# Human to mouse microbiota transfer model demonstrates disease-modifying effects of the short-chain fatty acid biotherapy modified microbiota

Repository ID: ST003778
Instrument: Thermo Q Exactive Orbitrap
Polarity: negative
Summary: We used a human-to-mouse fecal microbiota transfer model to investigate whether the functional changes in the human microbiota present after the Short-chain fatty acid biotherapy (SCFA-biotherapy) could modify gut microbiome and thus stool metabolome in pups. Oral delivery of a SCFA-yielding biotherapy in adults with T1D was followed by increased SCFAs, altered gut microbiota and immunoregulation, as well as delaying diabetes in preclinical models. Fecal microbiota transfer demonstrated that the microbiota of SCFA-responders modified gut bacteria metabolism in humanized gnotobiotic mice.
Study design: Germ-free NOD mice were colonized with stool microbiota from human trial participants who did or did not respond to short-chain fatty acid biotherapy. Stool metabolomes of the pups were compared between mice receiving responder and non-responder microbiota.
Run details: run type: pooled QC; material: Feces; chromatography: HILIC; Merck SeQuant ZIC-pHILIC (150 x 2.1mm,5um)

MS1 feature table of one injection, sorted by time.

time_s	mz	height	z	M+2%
236	312.2909	2.0e5	-	-
236	248.5813	1.8e5	-	-
237	222.0768	1.0e5	-	-
237	298.1565	8.9e4	-	-
238	109.0404	2.1e5	-	-
238	476.2775	2.1e5	-	-
238	155.1074	1.5e5	-	-
238	89.0241	1.4e5	-	-
238	479.2966	1.3e5	-	-
238	159.0663	1.2e5	-	-
238	639.5103	1.2e5	-	-
238	667.0604	1.1e5	-	-
239	500.2773	2.4e5	-	-
239	480.3084	1.6e5	-	-
239	540.3299	1.5e5	-	-
239	876.6886	1.5e5	-	-
239	87.3941	1.1e5	-	-
239	167.0574	9.5e4	-	-
239	845.6402	8.4e4	-	-
239	134.8650	7.8e4	-	-
239	733.5005	7.7e4	-	-
240	556.3248	3.6e5	1	-
240	226.1808	3.4e5	-	-
240	130.9309	1.5e5	-	-
240	526.3156	1.3e5	-	-
240	227.1285	1.2e5	-	-
240	295.1813	9.6e4	-	-
240	983.7275	9.3e4	-	-
240	271.2277	7.4e4	-	-
240	102.0557	6.9e4	-	-
240	93.6195	4.9e4	-	-
241	119.0347	1.1e5	-	-
241	725.5078	8.2e4	-	-
242	698.4814	9.2e4	-	-
242	498.2604	8.6e4	-	-
242	88.3974	5.7e4	-	-
243	584.3554	3.6e5	-	-
243	208.0975	9.5e4	-	-
243	396.2172	8.5e4	-	-
243	417.2625	8.4e4	-	-
243	117.0554	6.5e4	-	-
244	452.2785	4.0e5	1	-
244	393.2621	1.4e5	-	-
244	752.5523	1.3e5	-	-
244	474.2606	1.1e5	-	-
244	439.2555	1.0e5	-	-
244	724.5183	9.9e4	-	-
244	141.0918	9.9e4	-	-
244	165.0186	9.3e4	-	-
244	593.5145	9.0e4	-	-
244	165.0476	8.6e4	-	-
244	522.4886	8.3e4	-	-
244	85.1731	5.9e4	-	-
245	478.2929	4.1e5	-	-
245	343.1293	1.5e5	-	-
245	682.5882	1.3e5	-	-
245	986.7491	1.2e5	-	-
245	94.0675	1.2e5	-	-
245	94.4028	9.8e4	-	-
245	286.2257	9.5e4	-	-
245	311.2380	9.1e4	-	-
245	510.2906	8.1e4	-	-
245	834.5879	3.0e5	-	-
245	164.0714	2.8e5	-	-
245	145.0509	1.5e5	-	-
245	800.5481	1.0e5	-	-
245	848.5159	9.7e4	-	-
245	781.5415	9.2e4	-	-
246	526.3155	1.1e5	-	-
246	295.2638	9.2e4	-	-
246	380.2540	9.2e4	-	-
246	87.7298	5.7e4	-	-
247	281.2356	1.5e5	-	-
247	867.5565	1.2e5	-	-
247	758.5655	1.1e5	-	-
247	709.6083	1.0e5	-	-
247	279.2182	9.1e4	-	-
247	160.0401	7.8e4	-	-
247	686.4738	7.0e4	-	-
247	317.1390	6.5e4	-	-
248	239.1398	2.0e5	-	-
248	222.1578	1.1e5	-	-
248	93.8435	6.2e4	-	-
249	284.1137	2.1e5	-	-
249	309.2799	9.0e4	-	-
249	565.5384	7.9e4	-	-
249	767.4796	6.4e4	-	-
250	94.2916	1.4e5	-	-
250	122.0245	5.9e4	-	-
251	422.2398	7.5e4	-	-
252	448.3060	3.7e5	1	-
252	192.0663	2.2e5	-	-
252	94.1790	6.9e4	-	-
253	238.0718	2.6e5	-	-
253	391.2850	1.7e5	-	-
253	277.0173	1.2e5	-	-
253	690.5011	1.0e5	-	-
253	187.0973	9.9e4	-	-
253	895.5855	9.4e4	-	-
253	85.9503	8.3e4	-	-
253	675.4856	7.5e4	-	-
253	197.1180	7.1e4	-	-
253	168.0498	6.3e4	-	-
253	297.2802	5.6e4	-	-
254	455.2504	8.8e4	-	-
254	391.7518	8.6e4	-	-
254	710.4732	8.0e4	-	-
254	143.1018	7.6e4	-	-
254	185.1183	7.5e4	-	-
254	720.4890	6.3e4	-	-
254	210.0774	6.2e4	-	-
254	435.2503	6.2e4	-	-
254	99.0198	5.3e4	-	-
255	137.0276	3.7e5	-	-
255	851.6108	1.1e5	-	-
255	876.6883	1.0e5	-	-
255	733.5013	9.7e4	-	-
255	151.0398	7.7e4	-	-
255	716.5898	7.2e4	-	-
255	313.0999	7.1e4	-	-
255	94.9834	6.8e4	-	-
255	185.0455	6.3e4	-	-
255	645.4500	4.9e4	-	-
256	267.1134	1.5e5	-	-
256	241.0719	8.6e4	-	-
256	188.9391	8.3e4	-	-
256	87.3943	7.8e4	-	-
256	298.1558	7.3e4	-	-
256	271.1079	7.2e4	-	-
256	111.0196	5.5e4	-	-
256	271.1661	3.0e5	-	-
256	90.9529	1.1e5	-	-
256	1039.7890	1.1e5	-	-
256	802.5595	9.3e4	-	-
256	123.0561	7.8e4	-	-
256	185.1544	7.2e4	-	-
256	94.4028	6.8e4	-	-
256	202.0719	5.5e4	-	-
257	330.2518	9.0e4	-	-
257	201.1131	6.0e4	-	-
258	331.1295	1.8e5	-	-
258	187.0069	1.4e5	-	-
258	292.1916	1.1e5	-	-
258	672.6203	9.7e4	-	-
258	848.5158	6.8e4	-	-
259	255.1132	2.5e5	-	-
259	540.3301	9.8e4	-	-
259	686.4748	9.6e4	-	-
259	821.4932	7.6e4	-	-
259	186.1132	5.9e4	-	-
259	132.9290	5.1e4	-	-
260	238.1081	2.8e5	-	-
260	268.0824	2.3e5	-	-
260	719.5333	9.9e4	-	-
260	130.0951	9.5e4	-	-
260	87.6182	8.9e4	-	-
260	698.4810	8.5e4	-	-
260	199.0972	7.5e4	-	-
260	724.5212	7.1e4	-	-
260	220.1785	6.3e4	-	-
261	107.0361	1.4e5	-	-
261	136.0514	9.6e4	-	-
261	131.0350	9.0e4	-	-
261	298.1135	8.0e4	-	-
261	92.0657	6.6e4	-	-
262	213.1130	1.7e5	-	-
262	243.1708	1.2e5	-	-
262	808.5719	9.4e4	-	-
262	94.0675	9.1e4	-	-
262	223.1340	6.5e4	-	-
263	228.1601	9.5e4	-	-
263	260.5907	8.4e4	-	-
263	225.1493	7.0e4	-	-
263	169.0869	6.3e4	-	-
263	672.4669	5.9e4	-	-
263	91.3999	4.9e4	-	-
264	257.1503	2.5e5	-	-
264	120.0453	1.4e5	-	-
264	162.0559	1.0e5	-	-
264	252.0731	8.0e4	-	-
264	295.2634	6.2e4	-	-
265	606.3252	2.7e5	-	-
265	196.0612	2.2e5	-	-
265	361.1975	1.5e5	-	-
265	648.3346	1.1e5	-	-
265	867.5578	1.0e5	-	-
265	253.0100	9.0e4	-	-
265	87.6182	8.6e4	-	-
265	526.2188	8.6e4	-	-
265	175.0974	7.9e4	-	-
265	145.0868	7.9e4	-	-
265	153.0919	5.3e4	-	-
266	484.2762	8.1e4	-	-
266	163.1126	6.9e4	-	-
266	695.4660	6.2e4	-	-
266	194.0821	8.6e4	-	-
267	154.0871	3.9e5	-	-
267	240.0874	2.6e5	-	-
267	193.0503	1.6e5	-	-
267	227.0922	1.5e5	-	-
